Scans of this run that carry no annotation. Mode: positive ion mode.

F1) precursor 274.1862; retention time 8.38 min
200.024;3
212.023;19
213.961;12
217.960;6
228.055;13
230.022;7
256.081;100

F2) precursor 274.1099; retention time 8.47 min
200.050;31
213.084;9
227.982;26
250.021;10
255.981;100
256.202;5
264.931;23

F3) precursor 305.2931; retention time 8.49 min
214.023;37
236.991;22
260.991;11
285.335;47
288.024;100

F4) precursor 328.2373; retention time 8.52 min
203.018;68
272.134;24
286.212;10
291.992;30
304.146;4
309.142;3
310.067;100
310.899;23

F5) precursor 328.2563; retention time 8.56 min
203.086;42
224.023;11
226.079;18
230.117;9
272.080;33
273.086;25
283.117;17
286.054;14
287.148;43
293.027;19
295.023;15
310.138;100
311.023;20

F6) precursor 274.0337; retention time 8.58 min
200.021;3
201.866;5
210.179;17
213.929;5
217.929;27
228.014;35
228.897;29
230.060;13
231.054;38
255.000;18
255.275;40
255.992;100
270.836;17

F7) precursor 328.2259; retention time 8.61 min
202.999;6
225.988;4
253.898;16
254.134;6
272.029;51
292.086;5
292.961;10
310.027;100
311.147;13

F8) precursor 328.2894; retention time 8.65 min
203.992;15
227.115;3
253.968;14
254.155;2
272.028;67
272.242;7
272.981;47
292.180;19
310.049;100
311.059;14

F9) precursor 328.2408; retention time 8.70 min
203.022;6
253.962;33
255.946;33
264.242;18
272.078;63
310.172;100
311.178;4

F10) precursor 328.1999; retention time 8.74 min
203.096;61
204.055;46
254.025;53
265.991;11
267.115;4
272.056;100
272.250;12
292.086;50
310.040;51
313.177;4

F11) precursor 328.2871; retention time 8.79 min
204.055;10
226.117;7
227.055;29
229.992;8
249.086;7
254.087;11
254.843;23
255.137;24
272.092;71
272.254;8
280.897;3
282.094;18
285.960;10
310.056;100
311.045;18
312.148;16

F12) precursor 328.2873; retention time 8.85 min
203.003;100
203.947;2
225.961;65
253.961;47
271.982;91
272.184;45
273.020;71
273.172;29
285.872;34
307.115;7
309.054;19
310.048;79
311.117;43
313.083;4
315.931;35

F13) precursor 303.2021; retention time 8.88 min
216.117;60
227.236;5
228.055;100
239.211;28
246.054;9
264.992;51
275.148;23
285.211;53

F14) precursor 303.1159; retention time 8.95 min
239.961;79
279.011;28
284.214;100
285.117;20

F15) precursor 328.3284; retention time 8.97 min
214.148;15
236.961;19
253.964;100
255.086;15
272.015;97
273.149;20
284.085;9
306.051;5
308.055;10
310.071;36
310.222;5
311.077;100

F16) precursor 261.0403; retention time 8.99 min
205.117;32
233.054;54
242.047;100
242.461;61

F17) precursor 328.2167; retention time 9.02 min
203.039;7
209.055;14
221.146;15
223.992;15
253.022;4
254.031;100
272.040;64
272.991;5
292.992;14
310.071;60
311.054;39

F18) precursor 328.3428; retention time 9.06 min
254.055;26
272.049;100
273.072;39
292.054;14
309.997;84
311.174;28

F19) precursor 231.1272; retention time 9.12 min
212.023;100

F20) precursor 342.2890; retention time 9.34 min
200.027;16
233.117;18
240.085;8
250.002;17
259.211;7
263.930;17
268.114;51
286.055;98
286.272;13
304.898;11
306.055;26
306.961;16
323.273;16
324.166;100
325.192;35

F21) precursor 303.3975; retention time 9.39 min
229.054;20
239.177;9
276.147;27
286.148;100

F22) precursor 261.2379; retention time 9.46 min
233.114;100
242.147;10

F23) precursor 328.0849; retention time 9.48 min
203.146;6
215.117;9
221.045;44
226.085;18
235.991;3
238.976;20
244.117;2
254.148;5
265.900;5
270.898;4
272.054;5
282.054;19
283.112;28
287.991;16
292.067;15
299.121;48
309.117;9
310.075;100
311.023;6
311.929;13

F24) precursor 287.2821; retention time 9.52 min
213.941;27
227.045;26
228.179;59
230.961;37
242.010;3
252.022;4
267.997;39
268.193;22
270.091;100

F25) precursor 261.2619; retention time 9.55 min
216.042;21
216.992;39
233.032;100
233.961;51

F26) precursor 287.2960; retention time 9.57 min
214.054;25
268.304;16
269.076;100

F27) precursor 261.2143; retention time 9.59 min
215.958;3
233.071;100

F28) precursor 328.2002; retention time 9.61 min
221.034;12
226.143;8
226.898;4
235.912;17
239.090;23
248.024;3
254.060;11
255.117;7
272.130;12
282.093;52
291.148;8
291.982;11
295.086;4
298.967;9
299.186;8
309.085;9
309.377;2
310.039;100
311.056;13

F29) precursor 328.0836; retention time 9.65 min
203.066;3
204.055;12
221.148;3
226.023;3
238.055;2
239.211;5
272.023;7
281.085;2
281.979;16
289.054;3
290.961;5
299.179;5
309.020;3
309.256;4
310.090;100
311.675;6

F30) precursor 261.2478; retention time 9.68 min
215.086;15
216.005;22
233.102;100

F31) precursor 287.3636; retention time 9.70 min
229.929;12
239.114;4
241.992;100
268.116;7
269.055;34

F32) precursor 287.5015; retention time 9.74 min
200.025;6
242.103;17
246.022;12
251.117;12
259.086;22
269.054;32
270.047;100

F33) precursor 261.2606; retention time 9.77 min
216.054;8
233.028;100
243.023;24
244.073;2

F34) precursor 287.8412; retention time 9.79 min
202.148;19
213.148;21
213.991;65
215.094;34
242.014;99
260.117;20
268.994;57
269.287;10
270.113;95
278.148;100

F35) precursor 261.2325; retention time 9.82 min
215.023;26
233.069;100

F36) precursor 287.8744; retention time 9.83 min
200.049;14
218.054;7
226.021;2
227.994;17
231.086;11
242.094;69
268.805;7
269.208;4
270.060;100
271.020;4

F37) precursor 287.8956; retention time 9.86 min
200.086;18
213.241;57
214.115;27
231.023;13
243.898;36
259.086;31
269.021;42
270.106;100

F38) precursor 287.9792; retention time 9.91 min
200.065;30
215.054;23
223.118;7
232.086;11
240.960;4
242.101;100
248.997;14
251.023;3
264.898;5
269.161;22
270.074;85
270.212;12
278.054;15

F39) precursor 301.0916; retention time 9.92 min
212.055;25
223.023;6
236.180;12
239.928;5
256.148;36
265.086;27
268.113;2
269.992;13
282.167;46
283.037;49
284.070;100
291.086;14

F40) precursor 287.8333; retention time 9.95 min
200.023;6
212.148;17
214.022;25
214.173;11
214.987;12
216.128;66
241.981;100
244.054;53
245.137;3
249.208;4
251.023;26
260.114;6
263.773;11
269.128;97
270.101;76
270.322;31

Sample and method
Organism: Salinispora
Acquired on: amaZon X
Preparation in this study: Crude extracts of Salinispora cultures analysed by LC-MS/MS in positive mode on an amaZon X ion-trap instrument.
Run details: material: crude extract of culture; method: positive mode, amaZon X ion trap
Data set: Salinispora species from Brazil
Repository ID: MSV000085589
